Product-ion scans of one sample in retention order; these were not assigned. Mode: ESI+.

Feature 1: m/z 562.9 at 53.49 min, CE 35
# Product m/z, Abundance
449.2, 1000

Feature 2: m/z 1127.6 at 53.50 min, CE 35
# Product m/z, Abundance
488.6, 1000

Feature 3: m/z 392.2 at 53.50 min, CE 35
# Product m/z, Abundance
148.9, 663
150.0, 389
167.0, 289
261.6, 253
278.8, 234
280.1, 715
329.3, 195
357.1, 369
374.2, 1000
375.3, 358

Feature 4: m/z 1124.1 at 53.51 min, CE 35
# Product m/z, Abundance
768.3, 303
991.1, 399
992.4, 1000
1077.3, 365
1124.0, 564

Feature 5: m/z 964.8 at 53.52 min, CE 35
# Product m/z, Abundance
748.2, 110
832.8, 311
851.7, 238
868.9, 197
918.3, 310
920.9, 1000
926.4, 131
946.2, 309

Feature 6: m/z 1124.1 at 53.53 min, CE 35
# Product m/z, Abundance
301.6, 190
444.0, 348
696.1, 186
702.0, 281
714.3, 135
879.0, 315
971.3, 171
992.1, 983
1105.7, 1000
1117.5, 437

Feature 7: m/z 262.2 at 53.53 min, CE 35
# Product m/z, Abundance
154.9, 141
199.4, 119
200.1, 124
202.4, 144
206.2, 106
226.9, 1000
239.3, 122
241.3, 150
244.0, 236
244.9, 198

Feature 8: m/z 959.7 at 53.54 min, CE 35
# Product m/z, Abundance
619.5, 691
664.4, 402
806.6, 1000
860.7, 595

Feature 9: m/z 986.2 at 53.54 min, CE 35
# Product m/z, Abundance
839.4, 1000
932.6, 803

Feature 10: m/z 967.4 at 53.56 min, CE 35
# Product m/z, Abundance
637.4, 559
900.4, 470
903.0, 653
949.0, 448
956.6, 1000

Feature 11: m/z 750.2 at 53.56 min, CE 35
# Product m/z, Abundance
467.6, 620
705.3, 1000
706.7, 290
741.8, 647

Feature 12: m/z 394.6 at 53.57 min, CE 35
# Product m/z, Abundance
115.1, 160
151.9, 228
211.1, 183
248.9, 143
251.3, 331
325.2, 154
331.4, 235
335.2, 263
376.5, 302
377.3, 1000

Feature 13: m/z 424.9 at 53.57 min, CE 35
# Product m/z, Abundance
139.8, 57
164.8, 45
193.2, 56
212.9, 49
255.6, 62
357.2, 56
365.4, 61
371.7, 43
384.0, 61
407.0, 1000

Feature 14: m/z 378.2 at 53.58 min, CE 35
# Product m/z, Abundance
136.1, 163
179.4, 128
216.7, 1000
255.7, 96
289.0, 161
333.0, 136
342.3, 253
343.2, 624
360.0, 229
360.9, 660

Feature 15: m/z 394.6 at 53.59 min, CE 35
# Product m/z, Abundance
195.3, 391
237.3, 241
327.3, 195
331.1, 257
341.3, 194
345.2, 171
351.3, 347
353.3, 130
358.5, 158
377.0, 1000

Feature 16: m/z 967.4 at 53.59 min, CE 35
# Product m/z, Abundance
296.7, 167
860.1, 1000

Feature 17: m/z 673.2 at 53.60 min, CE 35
# Product m/z, Abundance
399.2, 317
586.6, 1000

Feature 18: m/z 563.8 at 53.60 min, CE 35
# Product m/z, Abundance
270.4, 111
386.4, 292
415.4, 130
454.0, 161
510.2, 170
514.5, 160
541.5, 278
542.9, 97
546.0, 1000
564.2, 108

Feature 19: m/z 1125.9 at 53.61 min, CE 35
# Product m/z, Abundance
1053.6, 1000
1122.0, 890

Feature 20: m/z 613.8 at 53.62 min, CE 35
# Product m/z, Abundance
251.4, 229
322.1, 124
341.3, 198
400.4, 386
424.5, 144
434.9, 789
499.6, 134
560.5, 134
570.6, 116
596.2, 1000

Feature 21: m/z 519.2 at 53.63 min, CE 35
# Product m/z, Abundance
313.2, 433
315.2, 1000
337.6, 567
385.6, 386
389.5, 423
445.3, 627
459.5, 452
487.6, 425
500.5, 567
506.7, 365

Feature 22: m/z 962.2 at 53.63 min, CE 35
# Product m/z, Abundance
517.4, 1000

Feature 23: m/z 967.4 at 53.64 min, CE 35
# Product m/z, Abundance
639.8, 236
728.6, 452
797.9, 428
895.9, 819
906.0, 215
910.5, 524
920.6, 569
948.1, 1000
949.3, 842
953.8, 216

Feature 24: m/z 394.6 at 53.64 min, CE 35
# Product m/z, Abundance
186.9, 388
307.3, 147
348.8, 191
366.1, 446
377.4, 1000
380.3, 306

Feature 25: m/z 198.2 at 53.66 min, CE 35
# Product m/z, Abundance
68.9, 596
82.8, 1000
92.9, 385
96.9, 687
107.0, 948
121.0, 750
125.0, 828
128.1, 750
156.8, 625
180.1, 447

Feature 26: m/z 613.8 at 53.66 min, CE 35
# Product m/z, Abundance
245.2, 1000
401.3, 265
415.0, 382
455.4, 533
552.3, 211
567.7, 633
577.4, 788
584.8, 922
596.7, 886
597.4, 252

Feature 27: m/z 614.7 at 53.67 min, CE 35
# Product m/z, Abundance
243.0, 1000
367.3, 526
383.3, 416
415.9, 935
467.4, 929
471.6, 412
475.3, 383
569.4, 418
578.0, 817
584.9, 761

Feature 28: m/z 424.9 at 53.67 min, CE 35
# Product m/z, Abundance
207.2, 298
233.2, 359
289.6, 300
308.4, 241
351.2, 309
355.5, 202
369.6, 515
406.3, 1000
407.3, 771
408.4, 400

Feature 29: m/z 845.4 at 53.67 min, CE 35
# Product m/z, Abundance
346.1, 246
818.8, 398
826.8, 1000

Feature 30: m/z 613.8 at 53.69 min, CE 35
# Product m/z, Abundance
495.4, 584
600.0, 1000
613.4, 446

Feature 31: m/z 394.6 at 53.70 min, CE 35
# Product m/z, Abundance
151.1, 125
171.1, 137
187.1, 116
227.4, 155
330.8, 189
336.5, 257
359.0, 372
363.8, 234
376.0, 323
377.0, 1000

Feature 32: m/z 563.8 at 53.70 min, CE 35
# Product m/z, Abundance
254.7, 1000
296.6, 368
302.1, 305
369.3, 184
397.9, 767
488.2, 316
490.7, 280
522.2, 770
545.1, 741
546.5, 909

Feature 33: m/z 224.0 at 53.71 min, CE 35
# Product m/z, Abundance
180.9, 13
182.8, 1000
193.3, 32
201.0, 53
206.1, 67
207.1, 333
207.9, 60
209.9, 16
223.9, 29

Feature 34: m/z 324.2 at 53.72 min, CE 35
# Product m/z, Abundance
212.0, 21
268.2, 1000

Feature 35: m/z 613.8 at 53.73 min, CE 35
# Product m/z, Abundance
246.9, 304
393.3, 196
484.6, 750
498.5, 143
506.8, 370
525.2, 111
569.5, 312
595.3, 302
596.1, 477
604.2, 1000

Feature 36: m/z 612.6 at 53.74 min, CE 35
# Product m/z, Abundance
204.0, 193
255.1, 393
357.2, 230
534.4, 695
567.1, 1000
593.9, 339
595.3, 958
603.5, 862

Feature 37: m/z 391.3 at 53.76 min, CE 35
# Product m/z, Abundance
149.1, 510
166.8, 295
185.1, 196
260.2, 392
279.9, 1000
286.2, 473
351.0, 346
375.1, 641

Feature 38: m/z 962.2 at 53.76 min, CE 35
# Product m/z, Abundance
301.0, 315
309.9, 812
471.5, 1000
612.2, 409
730.7, 666

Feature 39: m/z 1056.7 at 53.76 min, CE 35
# Product m/z, Abundance
1038.8, 1000

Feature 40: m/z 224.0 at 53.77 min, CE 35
# Product m/z, Abundance
112.9, 16
128.7, 28
179.9, 40
182.9, 1000
195.3, 42
201.0, 39
206.6, 133
207.2, 211
208.3, 31

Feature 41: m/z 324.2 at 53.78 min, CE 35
# Product m/z, Abundance
212.1, 25
268.2, 1000

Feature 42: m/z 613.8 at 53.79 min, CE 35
# Product m/z, Abundance
233.4, 193
283.2, 394
415.5, 604
428.1, 184
558.2, 475
563.4, 372
569.3, 205
576.0, 1000
595.4, 293
596.2, 917

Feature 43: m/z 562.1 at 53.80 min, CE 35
# Product m/z, Abundance
335.1, 633
370.9, 368
411.1, 428
456.1, 1000
471.6, 407
516.0, 413
518.9, 468
533.6, 405
543.2, 436
545.3, 435

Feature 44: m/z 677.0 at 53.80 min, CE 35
# Product m/z, Abundance
416.3, 188
457.2, 183
523.3, 766
570.2, 149
630.1, 65
640.7, 80
641.5, 375
659.0, 1000
669.0, 249

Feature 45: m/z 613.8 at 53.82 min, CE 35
# Product m/z, Abundance
243.2, 123
356.2, 153
373.0, 176
485.2, 193
550.6, 341
554.3, 1000
568.1, 199
581.2, 125
595.5, 146
596.3, 462

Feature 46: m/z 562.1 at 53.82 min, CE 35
# Product m/z, Abundance
165.1, 472
313.0, 365
417.6, 1000
439.4, 586
500.6, 365
504.3, 488
508.5, 285
516.2, 443
520.7, 287
543.8, 246

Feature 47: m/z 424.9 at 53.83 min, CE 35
# Product m/z, Abundance
275.0, 109
283.0, 82
325.2, 66
337.4, 95
361.5, 251
381.8, 89
390.2, 306
397.8, 149
407.4, 1000
415.7, 246

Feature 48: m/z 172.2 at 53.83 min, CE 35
# Product m/z, Abundance
82.1, 87
90.0, 91
100.1, 233
102.6, 84
129.7, 185
131.0, 1000
135.9, 253
154.0, 632
155.1, 624
162.6, 118

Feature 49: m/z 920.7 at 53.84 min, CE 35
# Product m/z, Abundance
790.4, 522
900.6, 1000

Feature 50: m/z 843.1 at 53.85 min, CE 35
# Product m/z, Abundance
453.4, 1000
825.2, 530
834.6, 861

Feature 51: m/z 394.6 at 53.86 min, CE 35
# Product m/z, Abundance
235.0, 253
271.2, 259
285.0, 180
309.7, 290
323.4, 235
337.4, 189
359.1, 238
376.3, 599
377.2, 1000
385.2, 259

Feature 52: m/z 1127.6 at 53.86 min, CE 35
# Product m/z, Abundance
780.7, 1000
819.9, 188

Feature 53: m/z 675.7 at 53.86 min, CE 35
# Product m/z, Abundance
395.4, 515
426.6, 272
495.8, 1000
594.9, 659
604.0, 917
675.8, 426

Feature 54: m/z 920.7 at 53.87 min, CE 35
# Product m/z, Abundance
426.7, 231
561.8, 1000
564.8, 938
648.8, 254

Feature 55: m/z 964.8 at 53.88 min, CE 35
# Product m/z, Abundance
750.6, 325
761.5, 600
783.6, 1000
821.1, 408
869.8, 241
921.4, 370
944.7, 491
946.6, 736

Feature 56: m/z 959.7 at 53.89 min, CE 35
# Product m/z, Abundance
770.4, 1000
883.3, 816

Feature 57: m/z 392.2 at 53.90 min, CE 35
# Product m/z, Abundance
149.0, 1000
149.9, 408
167.1, 191
167.8, 153
260.8, 138
279.0, 321
342.9, 272
346.8, 210
357.1, 257
374.5, 232

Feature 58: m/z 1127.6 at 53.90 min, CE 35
# Product m/z, Abundance
314.9, 537
925.7, 363
927.7, 1000
1070.1, 924

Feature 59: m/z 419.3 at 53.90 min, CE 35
# Product m/z, Abundance
126.5, 552
204.2, 347
250.9, 107
274.1, 394
313.1, 233
352.3, 710
363.2, 770
378.3, 291
391.4, 141
401.6, 1000

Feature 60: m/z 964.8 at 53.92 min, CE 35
# Product m/z, Abundance
300.0, 1000
441.3, 169
584.9, 328
669.3, 275
885.2, 560
948.2, 801

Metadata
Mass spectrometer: LTQ-FT (Thermo Fisher Scientific)
Run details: a blank or control run
Project: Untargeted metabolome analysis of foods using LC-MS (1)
